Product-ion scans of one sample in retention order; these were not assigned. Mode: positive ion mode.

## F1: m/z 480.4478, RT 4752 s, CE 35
n | peak_mz | Abundance
----- | ----- | -----
1 | 172.8903 | 0.05
2 | 192.9429 | 0.03
3 | 196.1560 | 0.05
4 | 203.2004 | 0.05
5 | 204.8494 | 0.05
6 | 208.9784 | 0.03
7 | 226.0444 | 0.10
8 | 240.2779 | 0.05
9 | 252.9257 | 0.03
10 | 254.8501 | 0.05
11 | 260.1190 | 0.04
12 | 264.1569 | 0.03
13 | 274.3177 | 0.03
14 | 275.3019 | 0.05
15 | 287.0220 | 0.04
16 | 292.3351 | 0.30
17 | 348.2986 | 0.05
18 | 361.1258 | 0.06
19 | 379.9308 | 0.06
20 | 402.9027 | 0.05
21 | 406.3503 | 0.05
22 | 411.2243 | 0.05
23 | 411.9857 | 0.03
24 | 420.4361 | 0.14
25 | 422.2544 | 0.04
26 | 423.3063 | 0.12
27 | 427.4426 | 0.07
28 | 433.0423 | 0.04
29 | 434.1237 | 0.04
30 | 436.9711 | 0.07
31 | 438.7513 | 0.11
32 | 445.2364 | 0.18
33 | 449.9879 | 0.04
34 | 452.5027 | 0.08
35 | 462.2464 | 1.00
36 | 463.3351 | 0.66

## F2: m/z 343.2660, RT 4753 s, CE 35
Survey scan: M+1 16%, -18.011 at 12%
n | peak_mz | Abundance
----- | ----- | -----
1 | 307.3337 | 0.04
2 | 325.1998 | 1.00

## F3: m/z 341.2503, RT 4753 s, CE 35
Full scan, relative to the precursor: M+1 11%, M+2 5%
n | peak_mz | Abundance
----- | ----- | -----
1 | 121.0519 | 0.03
2 | 135.1301 | 0.04
3 | 149.0405 | 0.02
4 | 161.0358 | 0.02
5 | 247.1601 | 0.04
6 | 305.2657 | 0.04
7 | 323.2124 | 1.00

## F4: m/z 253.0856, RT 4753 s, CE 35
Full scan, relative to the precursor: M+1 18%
n | peak_mz | Abundance
----- | ----- | -----
1 | 95.0038 | 0.02
2 | 97.0991 | 0.03
3 | 118.9555 | 0.03
4 | 122.9908 | 0.05
5 | 128.8738 | 0.12
6 | 132.9827 | 0.02
7 | 135.1775 | 0.03
8 | 141.1376 | 0.02
9 | 146.9826 | 0.04
10 | 150.9864 | 1.00
11 | 155.0355 | 0.03
12 | 165.1138 | 0.03
13 | 166.9819 | 0.05
14 | 168.9735 | 0.05
15 | 171.0814 | 0.03
16 | 177.2276 | 0.02
17 | 179.1104 | 0.05
18 | 185.0614 | 0.02
19 | 189.0939 | 0.03
20 | 195.1055 | 0.08
21 | 197.1592 | 0.09
22 | 206.2078 | 0.02
23 | 207.2194 | 0.07
24 | 209.9788 | 0.03
25 | 210.9850 | 0.06
26 | 212.0824 | 0.04
27 | 217.0508 | 0.06
28 | 225.1046 | 0.08
29 | 235.0856 | 0.23
30 | 238.1624 | 0.13
31 | 238.9588 | 0.02
32 | 251.0613 | 0.03

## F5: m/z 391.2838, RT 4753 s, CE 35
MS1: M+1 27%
n | peak_mz | Abundance
----- | ----- | -----
1 | 115.0642 | 0.02
2 | 121.9158 | 0.07
3 | 127.0201 | 0.03
4 | 131.0663 | 0.03
5 | 136.8873 | 0.04
6 | 149.0461 | 1.00
7 | 149.9882 | 0.57
8 | 166.9780 | 0.21
9 | 167.9785 | 0.24
10 | 179.2275 | 0.06
11 | 193.1604 | 0.05
12 | 200.0820 | 0.02
13 | 260.2851 | 0.08
14 | 279.0496 | 0.12
15 | 279.9591 | 0.12
16 | 304.1942 | 0.03
17 | 305.3712 | 0.04
18 | 316.2228 | 0.02
19 | 325.9284 | 0.03
20 | 332.0701 | 0.07
21 | 335.4027 | 0.08
22 | 338.3866 | 0.04
23 | 339.2667 | 0.04
24 | 343.1906 | 0.18
25 | 356.2982 | 0.06
26 | 357.2621 | 0.05
27 | 361.0640 | 0.04
28 | 363.8129 | 0.03
29 | 374.2320 | 0.42
30 | 375.1013 | 0.10

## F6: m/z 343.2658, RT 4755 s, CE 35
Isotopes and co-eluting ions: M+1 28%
n | peak_mz | Abundance
----- | ----- | -----
1 | 307.1943 | 0.04
2 | 325.2368 | 1.00

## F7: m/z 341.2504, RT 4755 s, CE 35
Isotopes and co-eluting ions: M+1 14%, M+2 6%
n | peak_mz | Abundance
----- | ----- | -----
1 | 109.0342 | 0.03
2 | 121.0420 | 0.04
3 | 135.0327 | 0.03
4 | 146.9946 | 0.03
5 | 247.3112 | 0.06
6 | 305.2177 | 0.03
7 | 323.2167 | 1.00

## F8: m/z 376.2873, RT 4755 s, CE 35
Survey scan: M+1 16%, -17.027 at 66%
n | peak_mz | Abundance
----- | ----- | -----
1 | 108.8771 | 0.04
2 | 112.9934 | 0.03
3 | 117.9616 | 0.04
4 | 121.9235 | 0.04
5 | 123.0041 | 0.07
6 | 136.1620 | 0.03
7 | 140.8968 | 0.06
8 | 153.8148 | 0.03
9 | 164.9723 | 0.10
10 | 167.0891 | 0.04
11 | 168.8757 | 0.03
12 | 175.2139 | 0.03
13 | 176.2146 | 0.05
14 | 176.9946 | 0.04
15 | 187.1716 | 0.08
16 | 203.0843 | 0.02
17 | 204.1784 | 0.03
18 | 243.0988 | 0.06
19 | 259.8826 | 0.06
20 | 263.2456 | 0.05
21 | 279.3044 | 0.11
22 | 286.0113 | 0.05
23 | 288.0403 | 0.03
24 | 289.3389 | 0.13
25 | 312.3391 | 0.03
26 | 317.1652 | 0.09
27 | 318.2185 | 0.09
28 | 319.3636 | 0.22
29 | 320.2715 | 0.18
30 | 322.3188 | 0.08
31 | 328.3854 | 0.49
32 | 331.1874 | 0.05
33 | 341.0878 | 0.49
34 | 344.8625 | 0.05
35 | 356.2234 | 0.05
36 | 357.4283 | 1.00

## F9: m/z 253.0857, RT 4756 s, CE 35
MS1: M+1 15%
n | peak_mz | Abundance
----- | ----- | -----
1 | 94.9462 | 0.04
2 | 103.0171 | 0.03
3 | 123.0429 | 0.03
4 | 128.9372 | 0.08
5 | 151.0368 | 1.00
6 | 151.9971 | 0.03
7 | 165.2106 | 0.02
8 | 167.1161 | 0.02
9 | 177.0331 | 0.03
10 | 179.0463 | 0.05
11 | 182.0918 | 0.02
12 | 182.9866 | 0.03
13 | 184.9126 | 0.03
14 | 193.1821 | 0.02
15 | 195.0711 | 0.11
16 | 197.0743 | 0.11
17 | 207.2631 | 0.03
18 | 211.2075 | 0.06
19 | 217.2001 | 0.06
20 | 224.9710 | 0.12
21 | 238.1836 | 0.12
22 | 239.1695 | 0.04

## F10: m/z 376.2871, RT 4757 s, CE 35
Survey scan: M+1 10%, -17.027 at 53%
n | peak_mz | Abundance
----- | ----- | -----
1 | 112.8474 | 0.02
2 | 122.0918 | 0.06
3 | 123.0511 | 0.03
4 | 137.1221 | 0.03
5 | 154.1764 | 0.02
6 | 161.0385 | 0.04
7 | 168.8954 | 0.06
8 | 191.1418 | 0.02
9 | 208.9843 | 0.03
10 | 231.0166 | 0.04
11 | 269.9564 | 0.03
12 | 283.3325 | 0.04
13 | 300.3071 | 0.05
14 | 305.3562 | 0.05
15 | 313.2392 | 0.07
16 | 317.1806 | 0.02
17 | 319.0762 | 0.05
18 | 320.1901 | 0.16
19 | 327.2520 | 1.00
20 | 335.9262 | 0.02
21 | 339.3709 | 0.07
22 | 340.3502 | 0.06
23 | 341.0378 | 0.17
24 | 344.6990 | 0.08
25 | 358.4059 | 0.32
26 | 359.3302 | 0.21

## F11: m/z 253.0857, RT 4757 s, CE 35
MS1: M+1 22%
n | peak_mz | Abundance
----- | ----- | -----
1 | 80.9920 | 0.02
2 | 97.0303 | 0.03
3 | 102.9786 | 0.04
4 | 109.1132 | 0.03
5 | 123.0835 | 0.04
6 | 128.9122 | 0.10
7 | 132.9213 | 0.03
8 | 150.9604 | 1.00
9 | 153.0139 | 0.03
10 | 159.0842 | 0.02
11 | 166.1045 | 0.03
12 | 167.1393 | 0.03
13 | 177.0430 | 0.03
14 | 179.1018 | 0.05
15 | 182.1494 | 0.04
16 | 189.1743 | 0.06
17 | 195.1078 | 0.11
18 | 197.1160 | 0.10
19 | 207.1817 | 0.06
20 | 210.9160 | 0.04
21 | 217.1098 | 0.08
22 | 225.1121 | 0.13
23 | 235.1397 | 0.34
24 | 238.0934 | 0.19

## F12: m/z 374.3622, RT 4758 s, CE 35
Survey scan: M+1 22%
n | peak_mz | Abundance
----- | ----- | -----
1 | 122.0754 | 0.09
2 | 294.3426 | 0.04
3 | 356.3992 | 1.00
4 | 357.2320 | 0.03

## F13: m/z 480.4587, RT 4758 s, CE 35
n | peak_mz | Abundance
----- | ----- | -----
1 | 163.0516 | 0.02
2 | 164.1708 | 0.04
3 | 199.1811 | 0.03
4 | 211.0141 | 0.05
5 | 240.1807 | 0.03
6 | 254.0702 | 0.09
7 | 267.1826 | 0.02
8 | 292.2968 | 0.20
9 | 293.2740 | 0.03
10 | 302.8320 | 0.03
11 | 323.2143 | 0.10
12 | 344.0803 | 0.03
13 | 346.3900 | 0.02
14 | 350.1169 | 0.12
15 | 351.0097 | 0.09
16 | 364.2976 | 0.14
17 | 376.1576 | 0.07
18 | 386.0589 | 0.09
19 | 388.7464 | 0.04
20 | 397.3893 | 0.05
21 | 408.9384 | 0.05
22 | 416.6747 | 0.03
23 | 418.4536 | 0.05
24 | 420.4008 | 0.20
25 | 421.3464 | 0.03
26 | 422.3700 | 0.04
27 | 423.5049 | 0.07
28 | 427.4661 | 0.08
29 | 434.1490 | 0.07
30 | 436.4822 | 0.04
31 | 439.0385 | 0.20
32 | 443.9305 | 0.07
33 | 445.0974 | 0.19
34 | 448.9798 | 0.16
35 | 462.3227 | 1.00
36 | 463.2810 | 0.25

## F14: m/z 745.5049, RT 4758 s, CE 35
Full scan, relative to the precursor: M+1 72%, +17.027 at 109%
n | peak_mz | Abundance
----- | ----- | -----
1 | 219.2736 | 0.30
2 | 221.0520 | 0.32
3 | 255.2731 | 0.21
4 | 271.1871 | 0.56
5 | 311.3501 | 0.13
6 | 318.7204 | 0.14
7 | 341.3503 | 0.15
8 | 399.8900 | 0.27
9 | 413.6758 | 0.17
10 | 423.0557 | 0.13
11 | 429.6838 | 0.12
12 | 479.3088 | 0.17
13 | 480.1057 | 0.30
14 | 483.2772 | 0.18
15 | 515.3580 | 0.14
16 | 531.6073 | 0.17
17 | 537.2656 | 0.18
18 | 539.5002 | 0.13
19 | 541.1579 | 0.46
20 | 543.2032 | 0.27
21 | 571.3197 | 0.34
22 | 573.2886 | 0.45
23 | 581.4640 | 0.21
24 | 585.2159 | 0.20
25 | 592.3721 | 0.16
26 | 605.5532 | 0.21
27 | 615.3277 | 0.27
28 | 655.7897 | 0.19
29 | 678.9991 | 0.43
30 | 683.3456 | 0.13
31 | 685.4681 | 0.37
32 | 691.4600 | 0.42
33 | 707.1400 | 0.24
34 | 719.4117 | 0.12
35 | 727.0740 | 1.00
36 | 727.9706 | 0.20

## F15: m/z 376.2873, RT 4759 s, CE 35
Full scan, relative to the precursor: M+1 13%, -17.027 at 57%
n | peak_mz | Abundance
----- | ----- | -----
1 | 115.1467 | 0.05
2 | 122.0072 | 0.04
3 | 140.0152 | 0.03
4 | 140.9481 | 0.02
5 | 165.0476 | 0.02
6 | 170.0784 | 0.06
7 | 209.2356 | 0.03
8 | 232.1837 | 0.05
9 | 239.2437 | 0.02
10 | 241.1526 | 0.03
11 | 247.2400 | 0.02
12 | 255.2844 | 0.07
13 | 263.1797 | 0.04
14 | 265.9832 | 0.03
15 | 275.3150 | 0.03
16 | 286.0183 | 0.05
17 | 296.3475 | 0.02
18 | 302.1534 | 0.05
19 | 307.0746 | 0.03
20 | 312.7265 | 0.02
21 | 315.2087 | 0.03
22 | 317.7560 | 0.02
23 | 319.1385 | 0.13
24 | 320.3008 | 0.10
25 | 327.3069 | 1.00
26 | 328.3893 | 0.27
27 | 334.8576 | 0.07
28 | 341.2230 | 0.19
29 | 356.1529 | 0.05
30 | 358.3763 | 0.47
31 | 359.1379 | 0.21

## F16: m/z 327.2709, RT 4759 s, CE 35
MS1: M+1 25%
n | peak_mz | Abundance
----- | ----- | -----
1 | 137.0508 | 0.04
2 | 157.0242 | 0.02
3 | 174.9251 | 0.09
4 | 176.8926 | 0.03
5 | 181.1011 | 0.04
6 | 183.0625 | 0.06
7 | 186.8848 | 0.04
8 | 197.1133 | 0.04
9 | 227.0581 | 0.03
10 | 229.2516 | 0.03
11 | 250.9970 | 0.40
12 | 252.9512 | 0.61
13 | 255.1377 | 0.15
14 | 269.1557 | 0.02
15 | 271.1574 | 0.04
16 | 283.2634 | 0.05
17 | 293.2670 | 0.04
18 | 311.1846 | 1.00
19 | 312.0998 | 0.03

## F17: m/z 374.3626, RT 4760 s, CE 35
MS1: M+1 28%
n | peak_mz | Abundance
----- | ----- | -----
1 | 122.0810 | 0.08
2 | 294.2999 | 0.05
3 | 312.3253 | 0.04
4 | 325.2620 | 0.04
5 | 339.1483 | 0.04
6 | 356.3692 | 1.00
7 | 357.0664 | 0.06

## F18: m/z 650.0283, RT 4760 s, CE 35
n | peak_mz | Abundance
----- | ----- | -----
1 | 197.0863 | 0.22
2 | 237.1717 | 0.31
3 | 255.1534 | 0.33
4 | 290.7186 | 0.67
5 | 309.2210 | 0.71
6 | 310.9979 | 0.54
7 | 318.2731 | 0.17
8 | 321.3183 | 0.29
9 | 329.2661 | 0.26
10 | 344.2186 | 0.19
11 | 349.0252 | 0.21
12 | 363.2790 | 0.43
13 | 382.7708 | 0.37
14 | 383.4491 | 0.25
15 | 391.4333 | 0.22
16 | 421.4030 | 0.26
17 | 443.3251 | 0.58
18 | 449.2220 | 0.19
19 | 478.4920 | 0.58
20 | 533.3359 | 0.27
21 | 550.9037 | 0.28
22 | 555.4258 | 0.40
23 | 565.7916 | 0.34
24 | 575.3080 | 0.35
25 | 577.3873 | 0.16
26 | 578.7792 | 0.37
27 | 585.5712 | 0.32
28 | 589.4367 | 1.00
29 | 591.3141 | 0.38
30 | 592.3568 | 0.60
31 | 593.7686 | 0.88
32 | 599.8891 | 0.35
33 | 603.3508 | 0.22
34 | 614.3539 | 0.23
35 | 631.4974 | 0.98
36 | 632.3328 | 0.62

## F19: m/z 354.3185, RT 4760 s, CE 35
n | peak_mz | Abundance
----- | ----- | -----
1 | 129.0756 | 0.03
2 | 221.9200 | 0.02
3 | 278.2416 | 0.03
4 | 295.1318 | 0.06
5 | 313.3015 | 0.90
6 | 318.3697 | 0.04
7 | 326.3499 | 0.03
8 | 331.0627 | 0.22
9 | 336.2354 | 1.00
10 | 337.2191 | 0.10
11 | 337.9233 | 0.03

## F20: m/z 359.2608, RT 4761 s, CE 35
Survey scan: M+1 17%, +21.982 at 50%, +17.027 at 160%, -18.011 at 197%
n | peak_mz | Abundance
----- | ----- | -----
1 | 151.1625 | 0.02
2 | 251.1772 | 0.11
3 | 265.2116 | 0.04
4 | 267.0714 | 0.04
5 | 313.2599 | 0.03
6 | 314.3634 | 0.03
7 | 323.1785 | 0.07
8 | 341.2096 | 1.00

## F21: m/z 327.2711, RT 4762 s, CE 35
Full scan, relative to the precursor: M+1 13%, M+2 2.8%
n | peak_mz | Abundance
----- | ----- | -----
1 | 98.9202 | 0.03
2 | 122.8589 | 0.03
3 | 128.8680 | 0.02
4 | 137.0193 | 0.04
5 | 139.0152 | 0.02
6 | 171.0523 | 0.05
7 | 174.1535 | 0.02
8 | 174.9092 | 0.05
9 | 176.8457 | 0.09
10 | 181.2178 | 0.03
11 | 183.1984 | 0.05
12 | 191.1611 | 0.03
13 | 197.2390 | 0.02
14 | 201.2101 | 0.02
15 | 209.0466 | 0.02
16 | 249.3031 | 0.02
17 | 251.0113 | 0.33
18 | 252.9257 | 0.67
19 | 255.2613 | 0.10
20 | 267.0842 | 0.03
21 | 268.9821 | 0.03
22 | 275.2317 | 0.02
23 | 283.1014 | 0.03
24 | 293.2027 | 0.07
25 | 297.1865 | 0.07
26 | 298.0123 | 0.04
27 | 301.1209 | 0.03
28 | 311.1411 | 1.00
29 | 312.1317 | 0.05

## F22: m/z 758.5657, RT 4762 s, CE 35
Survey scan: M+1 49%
n | peak_mz | Abundance
----- | ----- | -----
1 | 219.2678 | 0.32
2 | 268.9727 | 0.30
3 | 281.0462 | 0.25
4 | 322.3633 | 0.25
5 | 328.1049 | 0.25
6 | 339.2766 | 0.18
7 | 340.0225 | 0.14
8 | 359.9173 | 0.30
9 | 409.3462 | 0.52
10 | 417.3860 | 0.18
11 | 422.4066 | 0.63
12 | 424.0981 | 0.27
13 | 424.9832 | 0.50
14 | 428.1422 | 0.18
15 | 429.1697 | 0.20
16 | 436.5364 | 0.34
17 | 440.0632 | 0.44
18 | 453.7876 | 0.66
19 | 455.6564 | 0.62
20 | 503.4820 | 0.25
21 | 506.1702 | 0.59
22 | 526.6312 | 0.22
23 | 547.4611 | 0.67
24 | 631.4907 | 0.29
25 | 664.8166 | 0.18
26 | 694.3107 | 0.31
27 | 700.1688 | 0.36
28 | 705.1712 | 0.45
29 | 711.8636 | 0.20
30 | 712.4944 | 1.00

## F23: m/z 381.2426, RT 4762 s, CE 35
n | peak_mz | Abundance
----- | ----- | -----
1 | 195.0498 | 0.02
2 | 209.0187 | 0.02
3 | 210.1818 | 0.02
4 | 218.9902 | 0.02
5 | 221.1389 | 0.03
6 | 235.2453 | 0.02
7 | 237.1078 | 0.02
8 | 279.1310 | 0.03
9 | 281.0831 | 0.04
10 | 293.2761 | 0.05
11 | 319.1978 | 0.02
12 | 321.3878 | 0.07
13 | 323.0834 | 0.15
14 | 335.3254 | 0.05
15 | 340.1304 | 0.04
16 | 363.2658 | 1.00
17 | 372.2487 | 0.03

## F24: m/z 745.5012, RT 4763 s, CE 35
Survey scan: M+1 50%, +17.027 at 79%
n | peak_mz | Abundance
----- | ----- | -----
1 | 263.0961 | 0.11
2 | 279.1560 | 0.14
3 | 309.0667 | 0.16
4 | 327.0768 | 0.12
5 | 331.2935 | 0.17
6 | 349.9194 | 0.09
7 | 365.3177 | 0.50
8 | 401.8539 | 0.30
9 | 415.4559 | 0.36
10 | 425.3094 | 0.11
11 | 439.2158 | 0.22
12 | 440.9056 | 0.22
13 | 445.1795 | 0.41
14 | 449.3029 | 0.40
15 | 459.3805 | 0.30
16 | 493.6918 | 0.10
17 | 502.0544 | 0.29
18 | 521.2970 | 0.12
19 | 536.1702 | 0.32
20 | 555.2482 | 0.18
21 | 573.3373 | 0.78
22 | 577.5464 | 0.16
23 | 593.4335 | 0.11
24 | 613.1357 | 0.09
25 | 615.3515 | 0.21
26 | 632.9001 | 0.15
27 | 637.4321 | 0.26
28 | 640.4109 | 0.15
29 | 665.2420 | 0.17
30 | 671.0118 | 0.11
31 | 685.4410 | 0.21
32 | 686.2413 | 0.28
33 | 699.3948 | 0.35
34 | 713.6432 | 0.43
35 | 727.4373 | 1.00
36 | 728.2627 | 0.81

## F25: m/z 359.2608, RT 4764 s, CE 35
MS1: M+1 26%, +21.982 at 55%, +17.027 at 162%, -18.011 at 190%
n | peak_mz | Abundance
----- | ----- | -----
1 | 106.0484 | 0.05
2 | 123.0763 | 0.05
3 | 137.0408 | 0.03
4 | 138.8283 | 0.03
5 | 146.9980 | 0.05
6 | 147.9875 | 0.04
7 | 148.9651 | 0.03
8 | 151.1606 | 0.07
9 | 175.2009 | 0.05
10 | 197.0600 | 0.06
11 | 202.2252 | 0.04
12 | 203.1916 | 0.03
13 | 211.0984 | 0.07
14 | 223.2277 | 0.05
15 | 227.1657 | 0.09
16 | 249.1450 | 0.04
17 | 251.1927 | 0.22
18 | 270.9157 | 0.02
19 | 298.8690 | 0.08
20 | 305.2721 | 0.03
21 | 308.8695 | 0.03
22 | 310.3164 | 0.03
23 | 311.2989 | 0.03
24 | 313.1290 | 0.08
25 | 314.3275 | 0.22
26 | 324.1955 | 0.04
27 | 340.8213 | 1.00

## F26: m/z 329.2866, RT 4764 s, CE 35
n | peak_mz | Abundance
----- | ----- | -----
1 | 122.9755 | 0.03
2 | 152.0471 | 0.03
3 | 153.0302 | 0.02
4 | 171.0137 | 0.03
5 | 174.9168 | 0.07
6 | 176.9242 | 0.08
7 | 187.1330 | 0.02
8 | 195.1412 | 0.03
9 | 197.0034 | 0.06
10 | 215.1385 | 0.02
11 | 229.1233 | 0.03
12 | 250.9789 | 0.33
13 | 252.8781 | 0.52
14 | 255.1331 | 0.14
15 | 266.8760 | 0.03
16 | 283.3062 | 0.07
17 | 287.7047 | 0.03
18 | 293.2040 | 0.04
19 | 297.2592 | 0.03
20 | 311.1870 | 1.00

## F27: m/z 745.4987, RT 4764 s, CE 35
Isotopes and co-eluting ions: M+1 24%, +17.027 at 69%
n | peak_mz | Abundance
----- | ----- | -----
1 | 263.3069 | 0.26
2 | 293.2718 | 0.89
3 | 295.3568 | 0.25
4 | 297.0916 | 0.43
5 | 310.0549 | 0.19
6 | 313.2170 | 0.16
7 | 375.1814 | 0.53
8 | 409.4742 | 0.19
9 | 434.3927 | 0.20
10 | 439.3405 | 0.41
11 | 447.3405 | 0.25
12 | 455.2916 | 0.09
13 | 467.3458 | 0.25
14 | 485.2241 | 0.31
15 | 495.4462 | 0.61
16 | 527.1526 | 0.19
17 | 573.3792 | 1.00
18 | 595.0945 | 0.14
19 | 613.4480 | 0.14
20 | 615.5999 | 0.17
21 | 639.5123 | 0.42
22 | 656.0856 | 0.14
23 | 670.8539 | 0.41
24 | 678.3707 | 0.18
25 | 698.1972 | 0.30
26 | 724.8581 | 0.46
27 | 727.4846 | 0.80

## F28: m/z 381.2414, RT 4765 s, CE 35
n | peak_mz | Abundance
----- | ----- | -----
1 | 164.9348 | 0.03
2 | 209.1310 | 0.04
3 | 233.0273 | 0.03
4 | 237.1361 | 0.04
5 | 281.1726 | 0.02
6 | 284.9166 | 0.03
7 | 293.1609 | 0.04
8 | 307.2343 | 0.03
9 | 321.0655 | 0.05
10 | 323.0898 | 0.08
11 | 335.2756 | 0.04
12 | 363.2249 | 1.00
13 | 364.3443 | 0.05

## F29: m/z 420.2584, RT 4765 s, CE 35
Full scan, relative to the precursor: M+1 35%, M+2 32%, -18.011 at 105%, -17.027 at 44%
n | peak_mz | Abundance
----- | ----- | -----
1 | 118.9693 | 0.06
2 | 123.0488 | 0.10
3 | 142.9336 | 0.05
4 | 159.0530 | 0.08
5 | 171.1276 | 0.08
6 | 211.1424 | 0.05
7 | 230.7337 | 0.08
8 | 232.0392 | 0.05
9 | 240.9801 | 0.11
10 | 243.2375 | 0.08
11 | 254.2598 | 0.05
12 | 270.9443 | 0.05
13 | 275.1138 | 0.09
14 | 276.2258 | 0.07
15 | 288.3116 | 0.05
16 | 323.3633 | 0.06
17 | 329.3496 | 0.05
18 | 330.1059 | 0.10
19 | 342.0396 | 0.07
20 | 343.1410 | 0.06
21 | 344.9235 | 0.10
22 | 349.2939 | 0.06
23 | 353.1243 | 0.10
24 | 357.6780 | 0.06
25 | 360.2256 | 0.23
26 | 361.9546 | 0.05
27 | 363.2916 | 0.12
28 | 376.0928 | 0.20
29 | 379.1626 | 0.10
30 | 384.8165 | 0.33
31 | 386.2318 | 0.06
32 | 389.0377 | 0.10
33 | 397.0713 | 0.12
34 | 402.1796 | 1.00
35 | 403.0719 | 0.36
36 | 403.7522 | 0.05

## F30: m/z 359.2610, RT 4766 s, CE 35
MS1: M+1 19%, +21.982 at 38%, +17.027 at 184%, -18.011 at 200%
n | peak_mz | Abundance
----- | ----- | -----
1 | 146.9214 | 0.04
2 | 162.1338 | 0.02
3 | 165.1217 | 0.02
4 | 191.0909 | 0.03
5 | 214.8694 | 0.03
6 | 229.0277 | 0.02
7 | 251.2626 | 0.14
8 | 265.2403 | 0.08
9 | 271.1133 | 0.03
10 | 281.2490 | 0.03
11 | 287.3605 | 0.04
12 | 296.3085 | 0.06
13 | 298.0041 | 0.03
14 | 302.2330 | 0.03
15 | 315.1796 | 0.03
16 | 317.7345 | 0.03
17 | 324.3362 | 0.03
18 | 341.3230 | 1.00
19 | 350.3902 | 0.06

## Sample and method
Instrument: LTQ-FT (Thermo Fisher Scientific)
This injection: blank injection
Data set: LC-MS analysis of parsley
Repository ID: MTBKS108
